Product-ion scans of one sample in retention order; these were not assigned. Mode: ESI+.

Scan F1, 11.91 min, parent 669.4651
117.0972,10
133.0900,12
158.9711,17
226.9556,31
359.2232,9
389.2503,9
417.2728,9
446.2899,14
453.2924,13
497.3293,15
525.8636,11
526.3539,13
533.3466,11
548.3528,11
591.3893,10
599.3860,9
621.4161,9
656.1949,9
665.9592,30
666.2091,76
666.4626,100
666.7109,43
666.7752,12
666.9500,53
667.2017,49
667.4543,57
667.7018,25
667.7902,9

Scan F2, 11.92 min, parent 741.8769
117.0977,50
175.1387,37
186.1297,35
351.2295,37
380.2492,57
389.2540,57
409.2705,97
409.7732,36
438.2915,88
438.7940,45
447.2970,73
467.3132,100
467.8159,39
496.3333,88
496.8337,50
505.3383,52
525.3528,73
525.8582,42
554.3755,51
563.3797,54
583.3982,46
621.4192,56
679.4631,67
737.5046,74
738.5048,33
740.0007,32
740.1804,49
740.2473,45

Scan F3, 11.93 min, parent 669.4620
89.0675,16
158.9695,22
226.9569,32
389.2454,13
395.2603,12
417.2629,13
424.2765,15
431.2863,15
460.3030,13
477.3082,17
489.3190,13
490.3124,13
497.3205,22
533.3432,13
554.8766,12
555.3651,13
605.4091,13
621.4080,13
665.9564,88
666.2091,90
666.4579,100
666.7101,61
666.7740,14
666.9478,46
667.1085,19
667.2042,52
667.4492,61
667.6931,25

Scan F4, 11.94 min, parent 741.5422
117.0973,45
175.1386,32
186.1301,29
233.1802,30
313.2050,34
351.2285,36
380.2490,53
389.2554,52
409.2707,87
409.7735,39
438.2920,93
438.7924,53
447.2957,74
467.3122,100
467.8147,48
496.3317,85
496.8344,33
505.3379,56
525.3542,73
525.8550,43
554.3745,49
554.8777,33
563.3799,48
583.3954,37
621.4188,54
679.4627,67
737.5048,75
738.5053,39

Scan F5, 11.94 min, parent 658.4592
226.9532,9
333.1947,8
388.2471,8
395.2491,9
417.2740,12
431.2769,13
438.2938,8
460.3065,8
467.3064,7
475.3127,10
482.3150,9
496.3272,9
496.8371,8
504.3291,9
505.3284,8
525.3514,8
526.3491,10
540.3634,9
563.3755,10
598.4030,10
627.4197,7
655.6964,7
655.9389,61
656.1932,100
656.4462,85
656.6929,46
656.7908,7
656.9451,24

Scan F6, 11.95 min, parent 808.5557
99.0872,3
117.0985,4
157.1272,4
175.1397,3
233.1779,3
417.2643,3
424.2763,3
438.2936,3
446.2883,5
453.2993,3
467.3139,6
467.8178,2
475.3056,4
525.3522,4
533.3523,4
562.3699,2
563.3746,3
583.8959,3
679.4644,2
744.8536,3
745.1849,6
745.5294,3
759.5211,5
759.8622,5
760.1984,4
760.5208,3
795.5428,3
808.5551,100

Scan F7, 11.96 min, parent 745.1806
117.0975,3
175.1381,3
186.1292,3
351.2281,2
371.2426,3
380.2485,4
389.2528,5
409.2694,7
409.7706,3
438.2899,8
438.7923,4
447.2947,5
467.3128,8
467.8126,4
496.3319,7
496.8340,3
505.3369,5
525.3513,5
525.8549,4
554.3733,5
554.8764,2
563.3777,4
583.3944,3
621.4192,4
679.4609,5
737.5013,6
738.5060,2
745.1805,100

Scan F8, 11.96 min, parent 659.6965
117.0956,3
367.2233,3
409.2758,3
424.2775,3
431.2814,3
438.2840,5
446.2915,3
467.3273,3
475.3027,3
482.3189,3
496.3305,5
497.3255,5
504.3304,7
511.3387,3
540.3569,4
554.3744,5
570.3813,3
583.3907,3
583.8942,3
599.3910,3
623.4076,3
645.1914,3
655.9384,3
656.1892,13
656.4468,18
656.6862,11
656.9329,5
659.6948,100

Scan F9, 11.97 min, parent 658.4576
89.0663,14
90.9849,12
99.0884,21
157.1298,13
216.9309,15
226.9587,21
395.2577,14
424.2715,14
446.2907,13
453.2913,16
460.2981,14
467.8155,14
482.3188,15
496.3332,15
497.3235,15
504.3303,13
526.3446,18
540.3596,12
548.3599,14
554.3735,12
554.8747,14
563.3730,14
655.4383,23
655.9380,100
656.1931,96
656.4413,79
656.6849,47
656.9445,25

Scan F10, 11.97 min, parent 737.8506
115.0826,29
117.0968,87
157.1275,43
175.1386,60
186.1298,36
226.9564,40
233.1790,44
313.2032,28
351.2288,31
380.2485,61
389.2524,62
409.2693,78
409.7723,39
438.2916,77
438.7919,29
447.2942,79
467.3109,88
467.8106,34
496.3338,75
496.8367,32
505.3370,100
525.3546,48
554.3737,33
563.3800,66
583.3964,37
621.4210,88
679.4597,65
735.4527,49

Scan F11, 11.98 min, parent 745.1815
117.0975,4
175.1381,3
186.1285,3
351.2275,3
380.2488,5
380.7531,2
389.2523,5
409.2691,7
409.7715,3
438.2910,8
438.7914,3
447.2953,6
467.3120,8
467.8130,4
496.3327,6
496.8349,3
505.3362,5
525.3522,5
525.8531,3
554.3732,4
554.8766,3
563.3776,4
583.3915,3
621.4207,5
679.4605,5
737.5033,6
738.5045,3
745.1812,100

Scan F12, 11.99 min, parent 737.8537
99.0877,32
115.0817,27
117.0974,84
157.1272,34
175.1382,82
186.1303,30
226.9547,26
233.1802,37
351.2288,38
380.2486,52
389.2531,69
409.2704,73
438.2914,91
438.7903,26
447.2948,74
467.3118,96
467.8141,34
496.3337,100
496.8320,33
505.3357,73
525.3542,56
554.3751,50
554.8738,22
563.3801,55
583.3965,44
621.4188,69
679.4625,64
735.4553,44

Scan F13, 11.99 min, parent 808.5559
115.0810,4
117.0970,5
157.1269,3
175.1390,4
389.2509,3
409.2728,5
417.2695,4
438.2922,5
446.2869,5
447.2932,3
463.2883,3
475.3105,5
475.8065,3
496.3307,3
504.3268,3
505.3325,3
525.3552,3
533.3521,4
562.3664,3
563.3749,3
679.4546,5
737.5040,3
745.1774,3
759.5300,3
759.8552,5
760.1874,4
795.5431,4
808.5552,100

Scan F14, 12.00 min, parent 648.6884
89.0692,5
216.9252,3
226.9583,6
313.2039,4
366.2328,4
388.2471,4
424.2699,4
438.2908,6
446.2859,3
453.2946,6
468.3080,4
475.3138,5
496.3256,5
497.3156,4
519.3369,4
525.3513,3
554.8709,5
634.4371,4
644.9299,4
645.1853,32
645.4390,29
645.6844,30
645.9386,10
646.1246,4
646.1873,3
646.4282,23
646.9318,13
648.6890,100

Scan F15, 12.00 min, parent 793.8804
117.0980,5
175.1391,3
186.1267,3
409.2719,4
419.2651,3
424.2794,5
438.2928,5
453.2936,5
467.3087,6
477.3026,3
482.3173,4
482.8214,3
496.3310,4
505.3353,3
511.3376,4
525.8541,4
540.3596,5
554.3745,4
627.4228,3
709.4736,3
744.8469,12
745.1812,16
745.5159,8
745.8539,5
767.5119,5
774.1926,3
774.5340,3
793.8806,100

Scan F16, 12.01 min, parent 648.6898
117.0970,3
133.0929,3
158.9703,4
226.9572,4
391.2387,3
403.2572,2
419.2671,4
424.2803,3
431.2848,3
453.2936,3
477.3030,3
489.3382,3
490.3045,3
496.3344,4
533.3536,3
554.3773,4
554.8825,3
569.3824,3
576.3915,3
577.3920,3
634.1829,4
645.1849,20
645.4377,15
645.6903,10
645.9396,6
646.4260,9
646.9373,6
648.6904,100

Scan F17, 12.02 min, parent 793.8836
99.0875,4
117.0971,5
157.1295,3
175.1374,3
380.2498,4
389.2531,4
409.2704,4
419.2660,3
424.2769,4
438.2951,5
447.2974,4
453.2937,5
467.3125,5
482.3189,5
496.8299,3
511.3407,6
525.8557,4
540.3610,4
621.4174,4
679.4647,3
737.5087,5
744.8497,15
745.1819,12
745.5174,9
745.8503,3
774.1929,4
774.5280,3
793.8809,100

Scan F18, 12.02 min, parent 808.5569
99.0884,3
175.1388,5
388.2451,3
438.2935,3
446.2904,5
447.2962,4
467.3129,4
475.3080,4
475.8113,3
482.3215,3
496.3272,4
504.3360,5
504.8326,3
505.3348,3
518.3502,3
525.3555,4
533.3532,5
563.3759,3
591.3899,5
620.4116,3
737.5063,4
744.8439,3
745.1805,4
745.5132,4
759.5206,4
759.8621,6
795.5524,3
808.5579,100

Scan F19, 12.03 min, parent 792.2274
115.0831,30
117.0963,34
175.1381,45
186.1276,27
389.2558,24
395.2583,30
424.2745,36
438.2915,39
447.2896,28
453.2950,25
467.3142,43
482.3146,38
496.3352,32
511.3372,32
525.3561,29
554.3770,25
563.3776,27
621.4115,28
737.5095,41
744.8480,79
745.1799,100
745.5168,57
746.1805,25
767.5087,27
774.1985,33
788.8666,29
789.2086,63
789.5480,36

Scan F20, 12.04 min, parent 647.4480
117.0987,14
133.0909,15
151.0909,16
158.9721,11
391.2329,12
402.2594,13
409.7655,11
417.2686,12
431.2746,12
438.2896,22
446.2815,13
467.3062,17
475.3057,11
489.3271,13
496.3301,14
496.8343,16
511.3357,15
519.3363,15
525.3519,15
525.8488,13
548.3597,13
555.3611,11
569.3824,13
644.9304,64
645.1807,100
645.4321,83
645.6857,50
645.9402,17

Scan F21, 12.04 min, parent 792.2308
117.0986,37
157.1273,36
175.1377,36
389.2558,28
395.2549,32
409.2696,28
419.2633,29
424.2810,32
438.2875,45
447.2956,31
453.2964,28
460.3025,27
482.3176,54
496.3306,28
511.3390,33
540.3561,35
554.3725,35
621.4171,27
679.4603,29
709.4749,29
737.4965,31
744.8486,49
745.1807,100
745.5140,63
745.8480,32
788.8666,36
789.2056,37
789.5414,47

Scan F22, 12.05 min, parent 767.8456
117.0972,4
158.9710,5
175.1380,2
226.9551,10
433.2796,2
489.3198,2
729.2349,6
729.4922,5
729.7391,2
737.5006,3
744.7562,3
744.8465,100
745.1832,98
745.5137,61
745.8506,37
746.1838,17
746.5197,4
763.8531,4
764.1895,58
764.5270,83
764.6627,2
764.7327,3
764.8633,66
764.9372,3
765.0204,3
765.1993,32
765.5346,12
765.8619,7

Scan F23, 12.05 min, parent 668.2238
87.0511,35
90.9833,21
117.0983,24
157.1286,23
158.9705,29
226.9559,66
409.2731,29
431.2801,21
438.2907,35
439.2819,22
447.2928,31
460.3072,21
467.3093,25
476.3032,21
482.3146,23
489.3245,25
525.3477,22
534.3430,22
554.3737,28
563.3666,42
592.8785,22
639.3961,22
648.6902,29
648.9382,36
665.9544,77
666.2084,100
666.4572,82
666.7114,61

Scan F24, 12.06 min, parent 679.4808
117.0975,18
157.1235,16
313.2040,15
382.2258,15
409.2693,38
438.2866,25
438.7852,15
447.2978,18
467.3129,41
467.8140,22
496.3341,33
496.8358,14
525.3578,39
525.8510,15
547.3681,18
554.3726,32
554.8772,20
556.3569,16
583.3959,33
585.3751,14
612.4131,23
621.4147,17
659.4449,23
659.6945,60
659.9462,44
660.1979,40
676.9628,15
677.4093,100

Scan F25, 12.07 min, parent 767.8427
117.0972,3
158.9701,2
226.9550,3
460.3031,2
496.3342,2
728.9869,3
729.2354,3
729.4877,3
744.8467,65
745.1812,71
745.5155,46
745.8497,26
746.1821,13
746.5128,5
763.8553,4
764.1915,59
764.4144,2
764.5259,100
764.6131,2
764.8603,69
765.0249,4
765.1971,37
765.2797,2
765.5276,16
765.7705,2
765.8654,7
766.0219,2
766.2759,2

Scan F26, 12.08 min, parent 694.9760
117.0961,6
158.9698,6
216.9250,7
226.9560,17
380.2524,6
409.2725,7
446.2887,6
447.2934,6
467.3112,14
467.8180,9
525.3528,7
554.3795,9
641.4415,7
659.6900,6
681.4571,9
681.9579,14
682.2108,6
691.4716,33
691.7248,44
691.9720,39
692.2230,26
692.4656,95
692.7154,100
692.9694,82
693.1086,6
693.2162,42
693.4656,31
694.9773,22

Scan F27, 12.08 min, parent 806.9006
81.0407,39
99.0884,58
175.1391,90
186.1287,39
233.1788,47
405.2496,39
409.2692,43
417.2667,54
438.2922,47
438.7885,40
446.2885,49
447.2934,54
467.3135,74
475.3092,47
475.8092,37
496.3362,47
504.3251,63
504.8343,59
505.3331,37
525.3563,62
540.3569,40
562.3718,100
563.3786,54
621.4296,48
679.4642,96
737.5084,67
753.5091,39
795.5484,57

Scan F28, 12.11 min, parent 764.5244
117.0969,8
186.1288,5
233.1814,6
380.2513,6
389.2554,9
409.2696,7
438.2900,9
438.7888,6
447.2935,8
467.3121,12
496.3350,8
505.3376,6
525.3533,10
525.8583,7
554.3730,5
563.3774,5
583.3943,7
621.4162,7
679.4592,8
737.5020,8
744.8477,45
745.1816,46
745.5157,28
745.8527,13
746.1833,7
760.8554,17
761.1935,6
764.5275,100

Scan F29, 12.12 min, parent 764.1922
87.0507,6
117.0971,10
175.1391,6
380.2480,6
389.2552,8
409.2717,9
409.7732,6
438.2903,13
447.3017,9
467.3121,16
496.3326,12
496.8367,7
505.3342,7
525.3526,9
525.8538,7
554.3771,7
583.8929,6
621.4223,7
679.4611,6
737.4996,7
744.8476,35
745.1813,40
745.5150,29
745.8458,10
760.1967,9
760.5284,32
760.8612,14
764.1931,100

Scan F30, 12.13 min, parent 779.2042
87.0507,4
117.0976,7
157.1247,4
175.1385,4
375.2402,5
380.2455,4
402.2633,4
409.2696,5
431.2833,5
433.2784,3
438.2888,5
447.2971,4
460.3028,6
467.3103,5
489.3221,7
496.3311,5
505.3338,4
518.3455,6
525.3533,4
547.3690,5
583.3994,4
679.4698,3
737.5016,6
759.5194,4
759.8536,4
760.1973,4
776.7656,5
779.2034,100

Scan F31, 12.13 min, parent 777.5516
99.0872,35
117.0971,61
175.1390,67
186.1272,37
233.1796,48
389.2568,33
402.2597,48
409.2702,47
433.2847,41
438.2935,56
460.3088,48
467.3120,44
489.3267,51
496.3318,60
496.8330,44
518.3450,56
525.3566,36
547.3619,47
563.3784,39
679.4554,35
723.4874,33
737.5016,71
774.1973,63
774.5288,100
774.8660,53
775.1991,34
775.5385,40
775.7820,38

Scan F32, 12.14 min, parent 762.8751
117.0971,6
175.1381,5
380.2507,7
389.2524,7
409.2692,7
438.2889,10
447.2952,10
467.3111,11
467.8151,8
496.3346,9
496.8318,5
505.3362,6
525.3504,6
554.3727,6
563.3802,9
621.4222,5
679.4556,10
737.5007,6
744.8504,14
745.1819,23
745.5173,12
745.8477,5
759.5232,73
759.8571,100
760.1913,70
760.5245,45
760.8581,16
761.1957,7

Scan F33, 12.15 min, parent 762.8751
117.0962,10
175.1377,8
233.1794,8
380.2480,9
389.2547,8
409.2704,11
438.2914,11
438.7923,6
447.2954,9
467.3088,19
467.8105,9
496.3304,12
505.3385,10
525.3556,12
554.3705,7
563.3737,7
621.4199,8
679.4572,8
737.4966,9
744.8436,21
745.1823,23
745.5159,14
759.5212,77
759.8552,100
760.1893,69
760.5239,41
760.8621,16
761.1848,7

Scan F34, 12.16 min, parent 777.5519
117.0971,85
175.1373,75
233.1802,50
373.2405,58
389.2531,47
402.2626,60
431.2791,70
433.2805,49
438.2900,52
447.2942,76
460.3073,69
460.8045,58
467.3129,69
467.8151,51
489.3216,60
491.3206,46
496.3341,90
518.3425,74
525.3529,57
547.3668,61
549.3630,59
563.3757,53
576.3848,56
621.4288,50
679.4595,90
774.2022,74
774.5370,86
774.8636,100

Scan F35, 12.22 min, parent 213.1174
146.0870,4
172.0919,3
173.0992,11
198.0933,4
213.1185,100

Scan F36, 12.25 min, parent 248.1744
107.0675,8
124.0934,100
125.0954,11
148.0926,23
165.1194,9
189.1168,2
206.1429,2

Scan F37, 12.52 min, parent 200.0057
84.9677,6
107.0017,5
114.9590,3
116.9827,3
120.9614,2
122.9579,2
125.0096,3
132.9696,3
138.9721,7
140.9673,17
150.9639,5
156.9805,7
158.9392,3
158.9787,35
168.9749,6
174.9937,29
175.9903,3
176.9897,100
177.9811,2
178.9893,2
186.9417,3
193.0046,2
195.0003,36

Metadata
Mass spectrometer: impact
Study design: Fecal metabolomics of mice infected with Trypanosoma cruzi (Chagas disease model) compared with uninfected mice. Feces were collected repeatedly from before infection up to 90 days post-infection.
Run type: pooled QC
Method: LC-MS C18 positive ESI, maXis Impact
